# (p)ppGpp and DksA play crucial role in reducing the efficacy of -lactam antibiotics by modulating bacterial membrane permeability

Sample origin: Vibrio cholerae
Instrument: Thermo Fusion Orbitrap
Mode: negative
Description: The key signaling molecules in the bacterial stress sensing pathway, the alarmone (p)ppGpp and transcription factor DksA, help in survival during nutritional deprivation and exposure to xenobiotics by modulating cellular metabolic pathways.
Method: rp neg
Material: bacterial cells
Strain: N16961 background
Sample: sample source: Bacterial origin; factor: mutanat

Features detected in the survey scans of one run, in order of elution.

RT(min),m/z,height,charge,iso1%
3.47,183.9131,3.3e3,-,-
3.47,165.9290,3.3e3,-,-
3.47,130.9575,3.3e3,-,-
3.47,254.9171,2.8e3,-,-
3.47,359.8711,2.3e3,-,-
3.47,218.9703,2.3e3,-,-
3.50,91.0143,1.6e4,-,-
3.50,332.1467,6.5e3,-,-
3.50,687.1079,5.7e3,-,-
3.50,250.9211,3.5e3,-,-
3.50,155.8655,3.3e3,-,-
3.50,333.8954,2.3e3,-,-
3.53,90.9933,1.2e4,-,-
3.53,433.8369,5.0e3,-,-
3.53,91.0545,3.4e3,-,-
3.53,282.8802,3.0e3,-,-
3.53,595.6641,2.7e3,-,-
3.56,350.0721,1.1e4,-,-
3.56,88.0038,1.1e4,-,-
3.56,201.9061,9.3e3,-,-
3.56,188.0564,8.2e3,-,-
3.56,137.8989,6.0e3,-,-
3.56,377.0056,4.3e3,-,-
3.56,133.0141,3.8e3,-,-
3.56,277.9068,3.6e3,-,-
3.56,556.8163,3.3e3,-,-
3.56,420.2507,3.1e3,-,-
3.59,157.8629,5.3e3,-,-
3.59,387.1147,4.8e3,-,-
3.59,703.1390,4.7e3,-,-
3.59,291.8837,4.4e3,-,-
3.59,342.9478,3.7e3,-,-
3.59,188.8876,3.3e3,-,-
3.59,433.8719,3.3e3,-,-
3.59,141.0192,3.2e3,-,-
3.59,261.8927,2.8e3,-,-
3.62,749.1329,8.2e3,-,-
3.62,203.8444,6.3e3,-,-
3.62,124.0402,4.6e3,-,-
3.62,118.9326,4.2e3,-,-
3.62,469.9133,3.9e3,-,-
3.62,159.0298,3.7e3,-,-
3.62,311.9438,3.3e3,-,-
3.65,112.9991,1.7e4,-,-
3.65,236.9266,1.2e4,-,-
3.65,90.9953,1.1e4,-,-
3.65,167.8366,9.3e3,-,-
3.65,225.9267,6.3e3,-,-
3.65,211.9145,5.6e3,-,-
3.65,690.0913,5.0e3,-,-
3.65,186.8976,4.4e3,-,-
3.65,244.8846,3.6e3,-,-
3.65,479.8689,3.3e3,-,-
3.68,256.8934,1.3e4,-,-
3.68,343.8674,5.5e3,-,-
3.68,115.0147,5.0e3,-,-
3.68,101.9336,3.8e3,-,-
3.68,463.8962,3.5e3,-,-
3.68,501.8243,3.4e3,-,-
3.71,378.0979,1.2e4,-,-
3.71,443.8656,9.6e3,-,-
3.71,395.9088,5.0e3,-,-
3.71,247.8849,3.2e3,-,-
3.71,438.8741,3.1e3,-,-
3.71,232.9446,2.8e3,-,-
3.71,574.7603,2.6e3,-,-
3.74,164.8360,2.0e4,-,-
3.74,299.9193,1.7e4,-,-
3.74,127.0399,1.2e4,-,-
3.74,376.0666,1.2e4,-,-
3.74,163.0399,8.7e3,-,-
3.74,511.8532,5.7e3,-,-
3.74,182.8967,5.6e3,-,-
3.74,193.0353,4.6e3,-,-
3.74,507.8762,4.4e3,-,-
3.74,464.0984,4.2e3,-,-
3.74,201.1133,4.0e3,-,-
3.74,264.9347,3.3e3,-,-
3.74,391.8971,3.2e3,-,-
3.74,218.8761,3.0e3,-,-
3.74,330.8993,2.8e3,-,-
3.74,281.8542,2.8e3,-,-
3.77,259.1301,2.9e4,-,-
3.77,90.9926,1.5e4,-,-
3.77,232.9351,6.9e3,-,-
3.77,229.9373,6.2e3,-,-
3.77,179.0349,4.8e3,-,-
3.77,146.0457,4.3e3,-,-
3.77,528.8433,4.1e3,-,-
3.77,111.0086,4.0e3,-,-
3.77,216.9372,3.5e3,-,-
3.77,269.9066,3.1e3,-,-
3.80,689.0881,1.5e4,-,-
3.80,217.1194,7.5e3,-,-
3.80,159.8786,6.6e3,-,-
3.80,700.0780,4.9e3,-,-
3.80,158.8466,4.1e3,-,-
3.80,172.8320,3.4e3,-,-
3.80,362.0510,2.6e3,-,-
3.83,101.0242,3.4e4,-,-
3.83,192.9288,3.2e4,-,-
3.83,551.0825,8.8e3,-,-
3.83,350.9285,5.6e3,-,-
3.83,456.8789,5.0e3,-,-
3.83,94.9948,3.4e3,-,-
3.86,144.0665,1.4e4,-,-
3.86,238.1086,6.5e3,-,-
3.89,129.0556,2.2e4,-,-
3.89,535.6176,1.2e4,2,56
3.89,142.0508,1.1e4,-,-
3.89,148.0614,7.3e3,-,-
3.92,135.0311,5.6e3,-,-
3.95,376.0666,2.0e4,-,-
3.98,101.0242,3.4e4,-,-
3.98,116.0351,3.1e4,-,-
3.98,385.1078,1.6e4,-,-
3.98,178.0873,7.6e3,-,-
3.98,449.5754,6.6e3,-,-
3.98,114.0195,5.0e3,-,-
3.98,144.9432,4.9e3,-,-
4.00,465.0398,3.4e4,2,30
4.00,127.0148,1.7e4,-,-
4.00,931.0876,1.2e4,1,52
4.00,241.8922,4.1e3,-,-
4.00,222.8299,3.3e3,-,-
4.03,82.9717,3.6e4,-,-
4.03,900.1581,2.4e4,1,35
4.03,91.0143,1.7e4,-,-
4.03,575.5997,1.2e4,-,-
4.03,191.8550,1.1e4,-,-
4.03,630.1166,8.0e3,-,-
4.03,136.8629,7.9e3,-,-
4.03,359.1577,5.1e3,-,-
4.03,257.9549,3.3e3,-,-
4.06,332.1465,1.5e4,-,-
4.06,478.1141,6.8e3,-,-
4.06,220.8452,4.2e3,-,-
4.06,219.9516,3.6e3,-,-
4.06,257.9191,3.6e3,-,-
4.06,269.8382,3.4e3,-,-
4.09,146.9232,2.0e4,-,-
4.09,466.0871,1.9e4,-,-
4.09,187.1088,6.1e3,-,-
4.09,126.8808,4.7e3,-,-
4.09,90.7736,4.3e3,-,-
4.09,188.8614,4.0e3,-,-
4.09,194.8557,3.2e3,-,-
4.09,607.0782,3.1e3,-,-
4.09,269.9066,3.0e3,-,-
4.09,182.9193,2.9e3,-,-
4.12,117.9285,2.9e4,-,-
4.12,922.1396,7.6e3,-,-
4.12,158.8466,5.7e3,-,-
4.12,286.9084,4.8e3,-,-
4.12,216.0514,4.4e3,-,-
4.12,488.8287,3.8e3,-,-
4.15,102.0195,2.6e4,-,-
4.15,147.0120,9.5e3,-,-
4.15,136.8630,8.6e3,-,-
4.15,91.2346,5.9e3,-,-
4.15,442.8942,3.5e3,-,-
4.15,88.0120,3.1e3,-,-
4.15,479.8690,2.8e3,-,-
4.18,127.0399,2.5e4,-,-
4.18,208.9364,6.5e3,-,-
4.18,217.8502,6.0e3,-,-
4.18,91.0546,4.3e3,-,-
4.18,332.9220,3.7e3,-,-
4.18,111.0086,3.3e3,-,-
4.21,114.9897,7.3e3,-,-
4.21,560.6469,6.9e3,-,-
4.21,365.8890,4.9e3,-,-
4.21,136.8922,4.8e3,-,-
4.21,507.8762,3.6e3,-,-
4.21,343.9063,2.6e3,-,-
4.24,484.0489,1.2e4,-,-
4.24,263.9555,4.2e3,-,-
4.24,76.0119,3.2e3,-,-
4.24,325.9064,3.1e3,-,-
4.24,224.8270,2.9e3,-,-
4.27,442.0526,2.0e4,-,-
4.27,599.6470,8.7e3,-,-
4.27,548.6555,5.6e3,-,-
4.27,177.0404,4.7e3,-,-
4.27,475.8376,4.5e3,-,-
4.27,191.9315,4.1e3,-,-
4.27,679.0992,2.9e3,-,-
4.30,153.8685,4.5e3,-,-
4.33,633.1104,3.4e4,-,-
4.33,628.6369,3.2e4,-,-
4.33,315.8335,2.1e4,-,-
4.33,317.8305,1.5e4,-,-
4.33,607.6431,1.5e4,-,-
4.33,625.6292,1.2e4,-,-
4.33,621.6231,8.8e3,-,-
4.33,190.0179,7.5e3,-,-
4.33,143.8650,6.0e3,-,-
4.33,468.5085,5.2e3,-,-
4.33,636.6214,4.9e3,-,-
4.33,266.8509,4.3e3,-,-
4.33,158.0458,4.3e3,-,-
4.33,330.8994,3.6e3,-,-
4.36,163.0399,5.9e3,-,-
4.36,644.1022,5.7e3,-,-
4.36,90.7736,4.3e3,-,-
4.36,196.9439,3.9e3,-,-
4.36,187.0612,3.4e3,-,-
4.39,316.1516,2.0e4,-,-
4.39,671.1490,2.0e4,-,-
4.39,174.8287,5.1e3,-,-
4.39,213.8799,4.2e3,-,-
4.39,186.8976,4.0e3,-,-
4.39,134.9878,3.9e3,-,-
4.39,282.9409,3.6e3,-,-
4.39,624.6216,3.1e3,-,-
4.42,610.6295,2.3e4,2,44
4.42,90.9929,1.5e4,-,-
4.42,73.0293,7.2e3,-,-
4.42,173.0455,5.9e3,-,-
4.42,607.6702,5.1e3,-,-
4.42,232.9351,4.9e3,-,-
4.42,207.9761,4.0e3,-,-
4.45,155.0349,4.3e3,-,-
4.45,88.0120,3.2e3,-,-
4.48,346.1621,2.5e4,-,-
4.48,303.0836,2.4e4,-,-
4.48,446.0722,1.5e4,-,-
4.48,587.6661,9.9e3,-,-
4.48,308.9162,4.0e3,-,-
4.48,131.9442,3.4e3,-,-
4.51,101.0242,3.5e4,-,-
4.51,174.8285,5.9e3,-,-
4.51,276.9240,4.1e3,-,-
4.51,102.9334,4.1e3,-,-
4.51,162.9398,4.0e3,-,-
4.51,617.2247,4.0e3,-,-
4.54,383.0524,1.7e4,2,26
4.54,470.5634,1.6e4,-,-
4.54,90.9925,1.5e4,-,-
4.54,365.8887,5.7e3,-,-
4.54,588.8980,3.2e3,-,-
4.57,82.9717,3.6e4,-,-
4.57,409.0063,3.3e4,2,27
4.57,287.0887,1.9e4,-,-
4.57,208.9366,1.0e4,-,-
4.57,261.8134,4.7e3,-,-
4.57,766.1086,4.2e3,-,-
4.57,281.8539,3.8e3,-,-
4.57,143.1076,3.4e3,-,-
4.59,179.0349,3.2e4,-,-
4.59,806.3430,3.2e4,-,-
4.59,732.2602,1.6e4,-,-
4.59,663.2269,8.9e3,-,-
4.59,113.0606,7.2e3,-,-
4.59,91.2350,6.5e3,-,-
4.59,90.7729,6.4e3,-,-
4.59,288.9367,5.0e3,-,-
4.59,316.1880,5.0e3,-,-
4.59,161.8498,4.6e3,-,-
4.59,182.8967,4.5e3,-,-
4.59,257.9548,4.5e3,-,-
4.59,68.9955,3.6e3,-,-
4.59,262.9120,3.6e3,-,-
4.59,107.9936,3.3e3,-,-
4.62,325.8623,1.5e4,-,-
4.62,365.8493,3.4e3,-,-
4.62,313.8807,3.4e3,-,-
4.62,456.8791,3.4e3,-,-
4.62,204.9246,3.3e3,-,-
4.65,444.4675,6.3e3,-,-
4.65,199.8869,4.2e3,-,-
4.65,280.9384,3.9e3,-,-
4.65,159.9862,3.2e3,-,-
4.65,296.8906,3.1e3,-,-
4.68,130.9440,2.6e4,-,-
4.68,746.2393,1.1e4,-,-
4.68,90.9954,1.1e4,-,-
4.68,392.8684,5.8e3,-,-
4.68,361.8724,5.5e3,-,-
4.68,186.9294,3.7e3,-,-
4.68,479.8688,3.3e3,-,-
4.68,248.8872,3.3e3,-,-
4.68,244.9855,3.1e3,-,-
4.71,602.6716,1.4e4,2,66
4.71,507.8761,4.6e3,-,-
4.71,146.9828,3.9e3,-,-
4.71,220.8453,3.8e3,-,-
4.71,179.9811,3.6e3,-,-
4.71,269.2124,3.6e3,-,-
4.74,324.8810,5.0e3,-,-
4.74,149.0243,4.7e3,-,-
4.74,531.8837,4.7e3,-,-
4.74,403.8788,4.6e3,-,-
4.74,324.9428,4.3e3,-,-
4.74,650.8691,3.7e3,-,-
4.74,488.8286,3.6e3,-,-
4.74,528.8432,3.1e3,-,-
4.74,420.8687,2.8e3,-,-
4.74,510.8819,2.6e3,-,-
4.77,633.2166,2.0e4,-,-
4.77,258.1461,1.3e4,-,-
4.77,327.1175,1.2e4,-,-
4.77,424.8180,4.6e3,-,-
4.77,201.8892,4.5e3,-,-
4.77,174.8286,4.4e3,-,-
4.77,430.9285,3.9e3,-,-
4.77,271.8350,3.4e3,-,-
4.77,591.1817,2.8e3,-,-
4.80,91.0115,1.1e4,-,-
4.80,421.8837,6.4e3,-,-
4.80,187.0612,6.1e3,-,-
4.80,235.9088,4.7e3,-,-
4.80,233.8611,4.1e3,-,-
4.80,249.9050,4.1e3,-,-
4.80,142.9750,3.5e3,-,-
4.80,168.9489,3.1e3,-,-
4.83,327.8594,6.5e3,-,-
4.83,238.9371,5.7e3,-,-
4.83,115.0147,4.7e3,-,-
4.83,334.8804,4.3e3,-,-
4.83,140.0352,3.8e3,-,-
4.83,211.9146,3.7e3,-,-
4.83,139.0399,3.2e3,-,-
4.83,297.8619,2.3e3,-,-
4.86,177.9570,1.3e4,-,-
4.86,472.1032,1.1e4,-,-
4.86,136.8629,8.3e3,-,-
4.86,245.1145,7.4e3,-,-
4.86,384.8624,5.9e3,-,-
4.86,184.9856,5.8e3,-,-
4.86,433.8370,3.6e3,-,-
4.86,438.8739,3.2e3,-,-
4.86,156.0665,3.0e3,-,-
4.86,456.8614,2.8e3,-,-
4.89,249.9640,4.3e3,-,-
4.89,153.0192,2.9e3,-,-
4.92,117.0192,3.5e4,-,-
4.92,196.9439,4.0e3,-,-
4.92,375.8439,4.0e3,-,-
4.92,302.9911,3.3e3,-,-
4.92,227.9667,3.0e3,-,-
4.95,97.0657,3.5e4,-,-
4.95,495.6033,1.9e4,-,-
4.95,193.9520,3.8e3,-,-
4.95,144.9432,3.7e3,-,-
4.95,219.8627,3.6e3,-,-
4.95,319.8275,3.4e3,-,-
4.98,90.9932,1.5e4,-,-
4.98,111.0086,3.8e3,-,-
4.98,199.0976,3.7e3,-,-
4.98,208.9321,2.9e3,-,-
4.98,246.9654,2.5e3,-,-
5.01,91.0144,1.4e4,-,-
5.01,330.1673,9.7e3,-,-
5.01,208.9365,7.9e3,-,-
5.01,244.9856,4.4e3,-,-
5.01,216.9373,4.4e3,-,-
5.01,456.8787,4.1e3,-,-
5.01,224.9992,3.8e3,-,-
5.04,306.9377,1.4e4,-,-
5.04,192.9934,7.9e3,-,-
5.04,459.8845,5.0e3,-,-
5.04,146.0457,4.0e3,-,-
5.04,191.9314,3.6e3,-,-
5.04,127.0013,3.2e3,-,-
5.04,303.8962,3.0e3,-,-
5.07,136.8630,8.3e3,-,-
5.07,137.0355,5.8e3,-,-
5.07,511.7924,4.2e3,-,-
5.07,617.2239,3.3e3,-,-
5.07,201.0769,3.3e3,-,-
5.07,199.8994,3.1e3,-,-
5.07,598.8544,2.8e3,-,-
5.07,128.8779,2.5e3,-,-
5.07,356.8308,2.5e3,-,-
5.10,130.9440,2.9e4,-,-
5.10,454.0318,1.5e4,-,-
5.10,281.8540,4.1e3,-,-
5.10,408.8870,3.1e3,-,-
5.10,134.9878,3.1e3,-,-
5.10,289.9345,3.0e3,-,-
5.10,161.8497,2.7e3,-,-
5.13,176.0386,3.3e4,-,-
5.13,325.0924,2.6e4,-,-
5.13,323.0887,2.2e4,-,-
5.13,112.0402,4.2e3,-,-
5.13,148.9389,3.1e3,-,-
5.16,532.2627,2.7e4,-,-
5.16,222.9501,4.1e3,-,-
5.16,146.9440,2.7e3,-,-
5.16,257.9548,2.3e3,-,-
5.18,377.0717,2.2e4,-,-
5.18,169.0505,3.8e3,-,-
5.18,98.9557,3.7e3,-,-
5.18,191.0197,3.0e3,-,-
5.18,155.0349,2.8e3,-,-
5.18,480.8869,2.6e3,-,-
5.21,117.0192,3.3e4,-,-
5.21,227.1402,2.6e4,-,-
5.21,208.9365,9.1e3,-,-
